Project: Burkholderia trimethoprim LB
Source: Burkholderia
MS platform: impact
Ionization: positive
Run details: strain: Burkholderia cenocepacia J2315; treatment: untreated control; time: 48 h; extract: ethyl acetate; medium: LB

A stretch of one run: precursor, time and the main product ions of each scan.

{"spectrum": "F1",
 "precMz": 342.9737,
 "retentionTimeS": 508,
 "productMz": [255.0908,281.0967,282.1023,283.1056,300.1118,310.0959],
 "rel_int": [5,4,100,22,4,6]}

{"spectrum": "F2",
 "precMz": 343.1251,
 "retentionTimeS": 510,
 "productMz": [255.0922,281.0958,282.1027,283.1057,343.1275],
 "rel_int": [6,7,100,22,13]}

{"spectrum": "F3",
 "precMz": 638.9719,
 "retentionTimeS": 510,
 "productMz": [262.9553,277.9791,279.9729,319.9894,320.9926,321.9855],
 "rel_int": [8,41,5,100,17,15]}

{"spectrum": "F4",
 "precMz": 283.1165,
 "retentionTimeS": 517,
 "productMz": [91.0537,119.0487,120.0524,129.0542],
 "rel_int": [13,100,10,3]}

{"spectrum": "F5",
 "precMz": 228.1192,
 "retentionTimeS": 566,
 "productMz": [140.0384,201.5881,207.6063,208.1084,216.6118,217.1137,217.6151,225.6173],
 "rel_int": [7,7,41,9,100,31,5,11]}

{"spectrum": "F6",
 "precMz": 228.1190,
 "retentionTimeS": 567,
 "productMz": [140.0385,201.5882,207.6064,208.1087,208.5967,216.6117,217.1134,225.6176],
 "rel_int": [6,6,44,6,6,100,25,10]}

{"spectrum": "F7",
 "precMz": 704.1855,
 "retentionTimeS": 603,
 "productMz": [119.0856,289.9791,290.9826,291.9748,415.2123,563.5018],
 "rel_int": [6,100,12,11,5,9]}

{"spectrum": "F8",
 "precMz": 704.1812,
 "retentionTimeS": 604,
 "productMz": [119.0853,289.9791,290.9824,291.9757,563.5024],
 "rel_int": [5,100,12,13,2]}

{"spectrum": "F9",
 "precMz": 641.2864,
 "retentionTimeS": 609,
 "productMz": [119.0848,120.0881,161.0962,166.0381,175.0437,211.0606,227.0827,233.0750,242.0793,300.1111,301.1135,367.1477,434.1833,434.6848,435.1888,641.2834],
 "rel_int": [39,5,6,31,12,4,7,81,7,65,6,10,100,60,16,8]}

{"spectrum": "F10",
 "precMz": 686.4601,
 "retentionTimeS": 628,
 "productMz": [107.0845,111.0442,119.0851,120.0884,129.0547,135.0800,136.0838,147.0648,226.2516,227.2548,272.2585,281.1376,415.2100,416.2142],
 "rel_int": [3,3,100,7,4,25,4,2,21,3,11,7,31,9]}

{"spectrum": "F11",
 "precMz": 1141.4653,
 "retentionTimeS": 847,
 "productMz": [1141.4674],
 "rel_int": [100]}

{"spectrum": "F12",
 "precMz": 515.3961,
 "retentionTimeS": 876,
 "productMz": [71.0858,85.1009,95.0856,109.1014,112.0278,123.1171,131.0014,149.0120,223.0479,231.1424,240.1498,295.1938,296.1970,313.2048,313.2722,331.2157,350.2575,350.7593,351.2615,387.2417,388.2469,405.2519,515.3955],
 "rel_int": [4,3,5,3,30,2,15,3,22,42,3,19,3,15,3,8,100,44,10,16,4,4,42]}

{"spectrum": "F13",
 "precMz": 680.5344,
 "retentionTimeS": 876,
 "productMz": [231.1429,350.2578,350.7590,351.2603,353.2655,354.2691,515.3955,515.8970,516.3987],
 "rel_int": [6,32,14,3,100,19,17,11,4]}

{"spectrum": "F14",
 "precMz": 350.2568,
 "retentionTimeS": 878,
 "productMz": [95.0853,112.0280,112.9909,131.0014,149.0112,223.0481,231.1426,295.1939,313.2049,331.2149,350.2570],
 "rel_int": [5,17,5,42,7,6,13,23,18,14,100]}

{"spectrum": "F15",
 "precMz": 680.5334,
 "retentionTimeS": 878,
 "productMz": [231.1424,350.2573,350.7595,351.2600,353.2656,354.2692,515.3952,515.8967,516.3983],
 "rel_int": [7,34,14,4,100,18,17,11,4]}

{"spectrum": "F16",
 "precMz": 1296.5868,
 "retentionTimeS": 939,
 "productMz": [659.2860,659.7872,660.2892,661.2922,977.4337,977.9376,978.4368,978.9362,1293.0754,1293.5812,1294.0859,1294.5767,1296.5867],
 "rel_int": [100,3,35,7,17,16,9,4,4,3,3,2,47]}

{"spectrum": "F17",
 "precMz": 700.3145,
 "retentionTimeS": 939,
 "productMz": [83.0851,95.0850,97.1009,109.1013,147.1164,294.2781,563.5029,659.2862,660.2894,661.2921],
 "rel_int": [2,4,2,3,2,2,23,100,37,6]}

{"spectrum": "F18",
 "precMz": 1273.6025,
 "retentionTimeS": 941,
 "productMz": [581.2433,582.2459,637.3062,638.3095,639.3123,1273.6046],
 "rel_int": [16,4,100,34,7,38]}

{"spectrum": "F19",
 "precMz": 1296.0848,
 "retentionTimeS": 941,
 "productMz": [659.2878,659.7905,660.2913,661.2949,977.4357,977.9386,978.4402,978.9441,1292.5803,1293.0815,1293.5839,1294.0839,1294.2511,1294.5820,1296.0876],
 "rel_int": [100,3,34,7,17,15,10,4,3,5,7,3,2,4,33]}

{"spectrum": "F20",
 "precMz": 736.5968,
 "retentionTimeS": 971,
 "productMz": [378.2892,378.7903,379.2917,381.2970,382.3003,557.4426,557.9444,558.4454],
 "rel_int": [20,10,3,100,19,13,9,4]}

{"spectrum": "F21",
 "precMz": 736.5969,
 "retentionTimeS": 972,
 "productMz": [245.1581,378.2888,378.7910,379.2919,381.2968,382.3006,557.4424,557.9438,558.4449],
 "rel_int": [2,18,9,2,100,20,10,8,3]}

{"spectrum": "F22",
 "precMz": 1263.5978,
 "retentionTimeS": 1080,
 "productMz": [643.2932,644.2968,645.2983,1263.5966],
 "rel_int": [100,33,5,64]}

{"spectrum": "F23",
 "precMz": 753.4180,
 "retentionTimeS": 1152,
 "productMz": [120.9675,195.0032,753.4179],
 "rel_int": [4,12,100]}

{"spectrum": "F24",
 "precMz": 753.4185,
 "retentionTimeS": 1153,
 "productMz": [120.9658,164.0083,195.0024,753.4175],
 "rel_int": [4,5,10,100]}

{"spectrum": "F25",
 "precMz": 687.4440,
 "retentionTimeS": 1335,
 "productMz": [685.4354,687.4435],
 "rel_int": [100,15]}

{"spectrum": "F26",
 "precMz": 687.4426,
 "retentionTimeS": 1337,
 "productMz": [685.4340,687.4413],
 "rel_int": [100,14]}

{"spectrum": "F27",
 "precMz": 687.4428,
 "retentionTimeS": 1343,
 "productMz": [685.4351,687.4432],
 "rel_int": [100,14]}

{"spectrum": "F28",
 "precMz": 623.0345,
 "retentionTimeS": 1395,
 "productMz": [393.9710,540.0078,623.0321],
 "rel_int": [48,91,100]}
